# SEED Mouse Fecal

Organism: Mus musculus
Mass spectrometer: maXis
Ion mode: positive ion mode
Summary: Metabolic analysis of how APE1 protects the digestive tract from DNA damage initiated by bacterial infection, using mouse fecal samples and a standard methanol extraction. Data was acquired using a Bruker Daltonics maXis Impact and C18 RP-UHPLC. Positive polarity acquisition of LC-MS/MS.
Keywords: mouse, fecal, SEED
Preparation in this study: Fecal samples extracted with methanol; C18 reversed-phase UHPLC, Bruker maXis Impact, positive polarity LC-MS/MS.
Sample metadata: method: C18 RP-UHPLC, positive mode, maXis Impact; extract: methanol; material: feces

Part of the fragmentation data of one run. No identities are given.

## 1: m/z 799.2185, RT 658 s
ion 87.046: 1
ion 99.082: 2
ion 117.093: 2
ion 123.043: 3
ion 181.087: 2
ion 197.081: 1
ion 237.113: 1
ion 255.124: 2
ion 519.340: 2
ion 799.218: 100

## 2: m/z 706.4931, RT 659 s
ion 389.257: 3
ion 409.272: 3
ion 438.294: 4
ion 447.299: 5
ion 467.315: 4
ion 496.338: 3
ion 505.343: 3
ion 621.430: 3
ion 679.471: 3
ion 706.492: 100

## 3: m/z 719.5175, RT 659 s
ion 117.093: 73
ion 123.044: 64
ion 409.272: 66
ion 431.287: 100
ion 460.307: 97
ion 467.317: 84
ion 679.471: 73
ion 717.493: 98
ion 717.742: 88
ion 717.995: 79

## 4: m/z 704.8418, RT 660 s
ion 117.092: 53
ion 389.257: 63
ion 409.273: 80
ion 438.296: 87
ion 447.302: 65
ion 467.315: 100
ion 496.337: 67
ion 505.342: 61
ion 563.386: 56
ion 679.472: 79

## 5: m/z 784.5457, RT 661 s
ion 117.092: 2
ion 123.044: 1
ion 439.282: 2
ion 447.299: 2
ion 468.303: 2
ion 497.329: 2
ion 526.348: 2
ion 555.370: 2
ion 737.514: 2
ion 784.544: 100

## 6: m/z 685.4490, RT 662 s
ion 123.044: 2
ion 137.060: 1
ion 181.087: 1
ion 197.081: 1
ion 209.080: 1
ion 237.113: 1
ion 255.125: 1
ion 329.164: 1
ion 683.605: 2
ion 685.448: 100

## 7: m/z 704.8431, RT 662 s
ion 380.252: 78
ion 389.258: 77
ion 409.273: 100
ion 438.294: 93
ion 447.301: 88
ion 467.317: 86
ion 496.339: 88
ion 505.343: 71
ion 621.430: 72
ion 679.473: 84

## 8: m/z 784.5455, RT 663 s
ion 117.092: 2
ion 410.265: 2
ion 447.301: 2
ion 468.305: 2
ion 497.325: 2
ion 505.344: 2
ion 525.358: 2
ion 526.350: 2
ion 737.520: 2
ion 784.545: 100

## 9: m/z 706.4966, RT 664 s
ion 380.253: 3
ion 389.259: 3
ion 409.275: 3
ion 438.297: 3
ion 447.302: 3
ion 467.317: 4
ion 496.338: 3
ion 525.362: 3
ion 679.472: 2
ion 706.496: 100

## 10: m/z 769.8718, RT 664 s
ion 117.093: 1
ion 123.042: 2
ion 389.258: 2
ion 438.294: 2
ion 446.296: 1
ion 467.318: 2
ion 475.319: 2
ion 504.336: 2
ion 533.358: 2
ion 769.871: 100

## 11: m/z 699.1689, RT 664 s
ion 389.259: 58
ion 409.275: 78
ion 438.296: 76
ion 447.302: 76
ion 467.318: 100
ion 505.343: 59
ion 525.360: 63
ion 695.731: 76
ion 695.985: 79
ion 696.234: 69

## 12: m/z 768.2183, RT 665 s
ion 117.093: 53
ion 409.277: 52
ion 467.319: 54
ion 475.315: 52
ion 496.339: 50
ion 533.355: 51
ion 765.031: 56
ion 765.276: 98
ion 765.527: 100
ion 765.781: 52

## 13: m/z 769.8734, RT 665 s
ion 175.136: 2
ion 389.258: 2
ion 405.254: 2
ion 409.273: 2
ion 438.300: 2
ion 446.296: 2
ion 475.317: 2
ion 504.336: 2
ion 563.387: 2
ion 769.872: 100

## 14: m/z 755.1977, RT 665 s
ion 123.044: 3
ion 181.087: 2
ion 424.282: 2
ion 447.303: 2
ion 453.301: 3
ion 467.318: 3
ion 706.163: 2
ion 706.501: 3
ion 706.834: 3
ion 755.197: 100

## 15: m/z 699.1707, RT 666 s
ion 380.253: 82
ion 389.257: 83
ion 409.275: 82
ion 438.297: 98
ion 447.301: 87
ion 467.318: 100
ion 496.342: 64
ion 695.734: 73
ion 695.987: 97
ion 696.234: 71

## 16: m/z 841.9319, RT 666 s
ion 117.093: 4
ion 175.138: 3
ion 409.275: 4
ion 438.299: 5
ion 467.318: 5
ion 496.341: 5
ion 525.362: 5
ion 554.382: 4
ion 583.402: 3
ion 841.932: 100

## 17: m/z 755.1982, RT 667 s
ion 117.094: 3
ion 389.265: 2
ion 409.274: 2
ion 424.281: 2
ion 438.298: 2
ion 453.300: 2
ion 482.324: 2
ion 496.340: 2
ion 511.349: 2
ion 755.198: 100

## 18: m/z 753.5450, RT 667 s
ion 123.043: 63
ion 395.258: 65
ion 424.284: 74
ion 447.305: 67
ion 453.305: 100
ion 482.326: 66
ion 511.346: 63
ion 706.165: 81
ion 706.499: 87
ion 706.833: 74

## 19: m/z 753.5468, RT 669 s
ion 117.093: 82
ion 123.045: 100
ion 424.282: 92
ion 438.300: 73
ion 453.303: 79
ion 467.319: 78
ion 482.325: 90
ion 511.346: 66
ion 706.159: 66
ion 737.518: 67

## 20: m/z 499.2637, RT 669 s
ion 123.044: 100
ion 137.060: 29
ion 181.087: 64
ion 193.087: 22
ion 195.103: 27
ion 197.084: 34
ion 209.083: 37
ion 237.113: 32
ion 251.130: 30
ion 255.126: 40

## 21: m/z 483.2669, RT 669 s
ion 123.044: 100
ion 137.061: 52
ion 179.071: 35
ion 181.087: 62
ion 193.088: 51
ion 195.103: 54
ion 223.098: 48
ion 235.136: 40
ion 237.116: 70
ion 481.263: 34

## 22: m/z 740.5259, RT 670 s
ion 123.044: 3
ion 137.061: 3
ion 181.088: 2
ion 197.085: 2
ion 237.116: 3
ion 385.194: 2
ion 467.318: 3
ion 679.478: 2
ion 737.512: 2
ion 740.525: 100

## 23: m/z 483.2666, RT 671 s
ion 123.044: 100
ion 137.061: 43
ion 179.072: 37
ion 181.089: 59
ion 193.089: 38
ion 209.084: 37
ion 221.120: 38
ion 223.100: 41
ion 237.115: 58
ion 295.158: 38

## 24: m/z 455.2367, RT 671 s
ion 121.066: 34
ion 123.044: 100
ion 137.061: 43
ion 181.088: 37
ion 193.090: 32
ion 197.083: 29
ion 209.084: 39
ion 223.100: 29
ion 237.116: 37
ion 255.128: 43

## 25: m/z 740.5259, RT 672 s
ion 117.094: 2
ion 123.045: 4
ion 197.084: 2
ion 402.269: 2
ion 409.277: 2
ion 460.313: 2
ion 467.322: 2
ion 489.334: 2
ion 547.378: 2
ion 740.526: 100

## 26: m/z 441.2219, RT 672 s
ion 123.044: 100
ion 137.060: 47
ion 177.093: 30
ion 179.074: 32
ion 181.089: 40
ion 197.084: 40
ion 223.101: 31
ion 237.116: 51
ion 255.127: 42
ion 295.159: 38

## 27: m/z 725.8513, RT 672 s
ion 117.094: 3
ion 389.263: 4
ion 409.278: 4
ion 438.300: 4
ion 447.305: 4
ion 496.340: 3
ion 621.435: 3
ion 679.481: 3
ion 685.455: 7
ion 725.850: 100

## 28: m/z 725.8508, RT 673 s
ion 117.094: 3
ion 380.256: 3
ion 389.262: 3
ion 409.278: 4
ion 438.298: 4
ion 447.303: 3
ion 467.321: 4
ion 496.341: 3
ion 685.455: 5
ion 725.850: 100

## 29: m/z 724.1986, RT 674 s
ion 117.094: 65
ion 409.277: 70
ion 438.299: 90
ion 447.305: 60
ion 467.322: 73
ion 496.344: 77
ion 525.366: 77
ion 563.394: 64
ion 679.480: 61
ion 685.456: 100

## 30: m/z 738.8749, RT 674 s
ion 123.045: 74
ion 409.274: 71
ion 431.290: 97
ion 438.298: 67
ion 447.301: 65
ion 460.315: 95
ion 467.322: 100
ion 489.335: 85
ion 496.342: 77
ion 518.358: 67

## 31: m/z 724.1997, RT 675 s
ion 389.262: 78
ion 409.278: 83
ion 438.300: 93
ion 447.305: 93
ion 467.321: 81
ion 496.344: 100
ion 525.365: 75
ion 563.394: 61
ion 679.481: 62
ion 685.457: 71

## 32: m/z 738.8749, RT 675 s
ion 117.095: 84
ion 123.045: 97
ion 402.272: 82
ion 431.292: 100
ion 438.300: 81
ion 447.305: 74
ion 467.321: 73
ion 489.334: 100
ion 496.344: 82
ion 679.486: 65

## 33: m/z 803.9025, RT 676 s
ion 123.045: 3
ion 175.139: 2
ion 197.085: 2
ion 255.129: 2
ion 467.322: 2
ion 468.312: 2
ion 496.344: 2
ion 801.814: 2
ion 802.061: 2
ion 803.901: 100

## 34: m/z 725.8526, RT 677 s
ion 380.258: 2
ion 389.263: 2
ion 409.279: 3
ion 438.302: 4
ion 447.308: 3
ion 467.323: 3
ion 496.345: 3
ion 505.351: 3
ion 621.439: 3
ion 725.852: 100

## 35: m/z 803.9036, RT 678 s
ion 117.095: 2
ion 123.046: 3
ion 175.139: 2
ion 181.089: 2
ion 197.085: 2
ion 439.293: 2
ion 467.320: 3
ion 802.072: 2
ion 802.311: 2
ion 803.905: 100

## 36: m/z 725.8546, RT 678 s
ion 380.257: 2
ion 409.281: 4
ion 438.304: 3
ion 447.307: 3
ion 467.324: 4
ion 496.346: 4
ion 525.368: 2
ion 621.439: 2
ion 679.484: 3
ion 725.854: 100

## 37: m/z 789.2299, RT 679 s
ion 123.045: 2
ion 197.086: 2
ion 388.257: 2
ion 417.277: 2
ion 438.301: 2
ion 446.302: 2
ion 533.368: 2
ion 562.386: 1
ion 737.530: 1
ion 789.231: 100

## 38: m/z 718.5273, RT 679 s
ion 117.094: 58
ion 380.258: 69
ion 389.264: 58
ion 409.280: 100
ion 438.303: 90
ion 447.307: 69
ion 467.323: 86
ion 496.346: 81
ion 505.351: 58
ion 679.484: 64

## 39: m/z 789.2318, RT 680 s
ion 99.083: 2
ion 117.094: 2
ion 123.046: 2
ion 197.085: 2
ion 211.103: 2
ion 255.131: 2
ion 446.301: 2
ion 475.324: 2
ion 504.349: 2
ion 789.231: 100

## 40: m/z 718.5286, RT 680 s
ion 117.095: 53
ion 380.259: 52
ion 389.265: 60
ion 409.281: 98
ion 438.303: 100
ion 447.309: 87
ion 467.324: 81
ion 496.348: 92
ion 525.368: 68
ion 679.489: 57

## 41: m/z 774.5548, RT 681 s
ion 123.045: 2
ion 195.107: 2
ion 211.101: 2
ion 424.287: 2
ion 467.323: 2
ion 482.329: 2
ion 725.519: 3
ion 725.854: 4
ion 726.188: 4
ion 774.555: 100

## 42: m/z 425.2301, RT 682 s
ion 123.046: 100
ion 137.062: 48
ion 179.074: 39
ion 181.090: 70
ion 193.091: 39
ion 197.086: 41
ion 209.085: 37
ion 235.139: 49
ion 237.117: 65
ion 295.164: 41

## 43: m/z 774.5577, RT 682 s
ion 123.046: 3
ion 197.086: 2
ion 453.311: 2
ion 525.368: 2
ion 540.376: 2
ion 569.394: 2
ion 725.522: 3
ion 725.858: 3
ion 726.191: 3
ion 774.557: 100

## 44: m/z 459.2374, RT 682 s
ion 123.046: 100
ion 137.062: 45
ion 181.091: 61
ion 183.068: 46
ion 193.090: 32
ion 197.087: 41
ion 237.122: 32
ion 255.130: 82
ion 329.170: 36
ion 457.254: 33

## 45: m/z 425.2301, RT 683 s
ion 123.046: 100
ion 179.075: 38
ion 179.110: 35
ion 181.090: 57
ion 193.090: 35
ion 195.106: 36
ion 209.087: 35
ion 223.101: 41
ion 237.119: 63
ion 295.162: 32

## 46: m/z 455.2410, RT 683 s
ion 123.046: 100
ion 137.062: 50
ion 177.095: 28
ion 181.088: 56
ion 193.089: 35
ion 197.085: 43
ion 209.087: 55
ion 223.103: 28
ion 237.119: 31
ion 255.128: 44

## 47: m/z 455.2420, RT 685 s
ion 123.046: 100
ion 137.062: 41
ion 181.091: 56
ion 183.069: 29
ion 193.091: 34
ion 209.087: 47
ion 223.103: 34
ion 251.136: 37
ion 255.130: 41
ion 267.131: 27

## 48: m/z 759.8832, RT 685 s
ion 117.095: 3
ion 123.047: 4
ion 137.061: 4
ion 181.090: 3
ion 195.107: 3
ion 197.086: 3
ion 209.086: 3
ion 237.119: 3
ion 255.129: 3
ion 759.881: 100

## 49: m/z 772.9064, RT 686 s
ion 117.096: 86
ion 123.047: 91
ion 137.062: 94
ion 181.091: 78
ion 409.283: 72
ion 424.288: 67
ion 453.311: 71
ion 467.327: 76
ion 482.335: 100
ion 737.528: 76

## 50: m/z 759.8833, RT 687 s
ion 117.097: 2
ion 123.047: 3
ion 137.062: 2
ion 175.139: 2
ion 195.106: 3
ion 197.085: 2
ion 255.129: 3
ion 409.282: 2
ion 438.306: 2
ion 759.883: 100

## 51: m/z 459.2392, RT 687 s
ion 123.047: 100
ion 137.063: 68
ion 179.075: 39
ion 181.092: 29
ion 183.070: 37
ion 195.106: 30
ion 197.087: 92
ion 255.132: 84
ion 269.147: 48
ion 457.361: 38

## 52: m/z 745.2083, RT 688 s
ion 123.046: 4
ion 409.284: 4
ion 438.307: 3
ion 447.308: 3
ion 467.327: 5
ion 496.347: 3
ion 679.485: 3
ion 743.278: 5
ion 743.530: 4
ion 745.208: 100

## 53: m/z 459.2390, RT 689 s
ion 123.046: 100
ion 137.064: 49
ion 181.091: 54
ion 183.070: 38
ion 195.106: 32
ion 197.085: 75
ion 209.088: 33
ion 251.135: 33
ion 255.130: 96
ion 329.169: 39

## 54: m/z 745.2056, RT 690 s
ion 117.096: 3
ion 123.046: 2
ion 409.283: 4
ion 438.304: 5
ion 447.308: 3
ion 467.326: 4
ion 496.347: 4
ion 525.372: 4
ion 737.529: 3
ion 745.205: 100

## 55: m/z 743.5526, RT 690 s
ion 117.096: 63
ion 409.282: 100
ion 438.304: 100
ion 447.309: 69
ion 467.326: 88
ion 496.348: 87
ion 505.355: 61
ion 525.371: 61
ion 679.486: 69
ion 737.530: 79

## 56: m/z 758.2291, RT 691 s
ion 117.095: 72
ion 181.091: 82
ion 402.272: 76
ion 409.284: 74
ion 431.298: 93
ion 433.293: 74
ion 438.305: 70
ion 460.318: 100
ion 489.342: 88
ion 518.361: 70

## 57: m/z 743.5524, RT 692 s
ion 380.260: 53
ion 409.280: 76
ion 438.303: 100
ion 447.311: 62
ion 467.327: 79
ion 496.348: 84
ion 505.354: 57
ion 525.369: 59
ion 679.486: 54
ion 737.530: 71

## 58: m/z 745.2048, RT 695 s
ion 380.259: 2
ion 389.266: 2
ion 409.281: 3
ion 438.305: 3
ion 447.308: 2
ion 467.327: 4
ion 496.347: 3
ion 525.370: 3
ion 737.529: 2
ion 745.205: 100

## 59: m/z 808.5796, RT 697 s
ion 123.046: 2
ion 137.061: 2
ion 157.127: 2
ion 175.137: 2
ion 181.089: 2
ion 197.086: 2
ion 388.257: 2
ion 409.281: 2
ion 504.344: 2
ion 808.581: 100

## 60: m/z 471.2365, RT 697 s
ion 123.046: 100
ion 181.091: 40
ion 193.091: 30
ion 197.084: 42
ion 209.086: 42
ion 237.118: 30
ion 251.135: 27
ion 255.129: 28
ion 267.128: 32
ion 469.256: 29

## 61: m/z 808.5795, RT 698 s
ion 123.045: 3
ion 137.061: 2
ion 195.106: 2
ion 197.085: 3
ion 237.114: 2
ion 447.306: 2
ion 475.322: 2
ion 496.847: 2
ion 533.371: 2
ion 808.579: 100

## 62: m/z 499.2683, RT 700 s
ion 123.046: 100
ion 137.062: 40
ion 181.090: 55
ion 193.092: 34
ion 195.106: 55
ion 209.086: 41
ion 237.119: 64
ion 251.135: 32
ion 253.113: 29
ion 255.128: 55

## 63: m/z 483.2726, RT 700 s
ion 123.045: 100
ion 181.089: 58
ion 183.069: 37
ion 193.089: 42
ion 195.106: 37
ion 209.087: 52
ion 223.102: 41
ion 235.138: 36
ion 237.116: 45
ion 483.276: 42

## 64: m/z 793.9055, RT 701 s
ion 123.045: 2
ion 197.086: 2
ion 409.280: 2
ion 453.304: 2
ion 496.346: 2
ion 511.353: 2
ion 540.371: 2
ion 745.203: 2
ion 791.052: 2
ion 793.902: 100

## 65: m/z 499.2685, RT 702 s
ion 123.046: 100
ion 137.062: 41
ion 181.090: 62
ion 195.105: 48
ion 197.085: 45
ion 209.085: 38
ion 221.122: 37
ion 235.137: 39
ion 237.118: 53
ion 255.128: 70

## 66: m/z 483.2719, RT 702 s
ion 123.046: 100
ion 179.075: 33
ion 181.090: 50
ion 193.091: 33
ion 195.105: 37
ion 209.086: 39
ion 235.139: 51
ion 237.117: 36
ion 255.129: 34
ion 295.164: 33

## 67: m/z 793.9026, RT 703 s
ion 123.046: 2
ion 137.061: 2
ion 181.089: 2
ion 197.086: 2
ion 453.307: 2
ion 482.332: 3
ion 496.348: 2
ion 540.372: 2
ion 745.201: 2
ion 793.903: 100

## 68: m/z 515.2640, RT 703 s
ion 123.046: 100
ion 137.062: 52
ion 165.057: 29
ion 181.089: 52
ion 195.106: 49
ion 197.085: 58
ion 209.084: 52
ion 237.118: 49
ion 255.129: 46
ion 267.129: 29

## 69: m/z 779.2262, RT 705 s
ion 117.094: 2
ion 123.046: 3
ion 137.061: 3
ion 197.084: 2
ion 255.131: 2
ion 403.209: 2
ion 438.304: 2
ion 467.322: 2
ion 489.339: 2
ion 779.225: 100

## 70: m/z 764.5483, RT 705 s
ion 123.046: 3
ion 255.128: 3
ion 409.282: 4
ion 438.302: 3
ion 467.324: 3
ion 467.822: 3
ion 496.343: 4
ion 496.844: 3
ion 737.524: 3
ion 764.550: 100

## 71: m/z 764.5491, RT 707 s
ion 380.255: 3
ion 409.278: 3
ion 438.303: 4
ion 447.309: 3
ion 467.323: 4
ion 467.825: 3
ion 496.346: 4
ion 525.368: 3
ion 554.392: 2
ion 764.549: 100

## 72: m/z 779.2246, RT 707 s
ion 123.045: 3
ion 137.061: 1
ion 197.086: 2
ion 329.165: 1
ion 387.213: 2
ion 409.279: 1
ion 460.313: 2
ion 467.325: 2
ion 489.335: 2
ion 779.224: 100

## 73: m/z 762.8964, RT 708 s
ion 175.137: 64
ion 389.263: 71
ion 409.277: 77
ion 438.300: 100
ion 447.308: 81
ion 467.323: 90
ion 496.344: 98
ion 525.365: 71
ion 554.387: 61
ion 737.521: 83

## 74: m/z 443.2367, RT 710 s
ion 123.045: 100
ion 137.061: 42
ion 177.092: 44
ion 181.089: 68
ion 183.067: 41
ion 197.084: 42
ion 237.116: 39
ion 255.127: 81
ion 295.158: 33
ion 443.238: 44

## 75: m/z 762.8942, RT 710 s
ion 380.256: 59
ion 409.279: 56
ion 438.298: 100
ion 447.304: 60
ion 467.322: 90
ion 496.343: 94
ion 496.842: 50
ion 525.366: 66
ion 525.868: 51
ion 737.522: 58

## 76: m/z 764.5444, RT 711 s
ion 380.255: 2
ion 409.277: 3
ion 438.297: 3
ion 447.306: 3
ion 467.320: 4
ion 496.342: 4
ion 496.841: 2
ion 525.362: 3
ion 737.522: 2
ion 764.543: 100

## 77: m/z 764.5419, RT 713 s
ion 409.276: 3
ion 438.298: 4
ion 438.800: 2
ion 467.319: 3
ion 496.341: 3
ion 496.844: 2
ion 525.364: 2
ion 554.385: 2
ion 737.519: 2
ion 764.542: 100

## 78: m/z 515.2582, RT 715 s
ion 123.044: 100
ion 137.060: 41
ion 181.087: 64
ion 183.067: 27
ion 193.088: 27
ion 197.083: 49
ion 209.084: 40
ion 237.115: 33
ion 255.125: 50
ion 267.126: 25

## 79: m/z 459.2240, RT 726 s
ion 123.042: 100
ion 137.059: 45
ion 181.085: 49
ion 183.064: 33
ion 193.084: 23
ion 195.101: 27
ion 197.080: 31
ion 255.121: 51
ion 269.138: 24
ion 457.241: 26

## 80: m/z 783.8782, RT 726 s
ion 123.041: 4
ion 137.058: 2
ion 195.099: 2
ion 197.080: 3
ion 209.080: 2
ion 255.122: 2
ion 409.267: 3
ion 467.312: 4
ion 496.333: 2
ion 783.876: 100

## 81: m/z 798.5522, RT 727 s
ion 123.042: 6
ion 137.059: 3
ion 181.084: 4
ion 195.100: 3
ion 197.080: 3
ion 211.097: 3
ion 237.112: 3
ion 253.107: 2
ion 467.310: 2
ion 798.552: 100

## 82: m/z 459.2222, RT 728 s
ion 123.042: 100
ion 137.058: 77
ion 181.084: 44
ion 183.065: 55
ion 195.101: 43
ion 197.079: 65
ion 255.121: 95
ion 269.137: 49
ion 457.242: 40
ion 459.224: 35

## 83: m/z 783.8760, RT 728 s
ion 123.042: 3
ion 137.058: 2
ion 181.085: 2
ion 195.101: 2
ion 197.079: 2
ion 209.080: 2
ion 255.122: 2
ion 438.290: 2
ion 467.309: 2
ion 783.876: 100
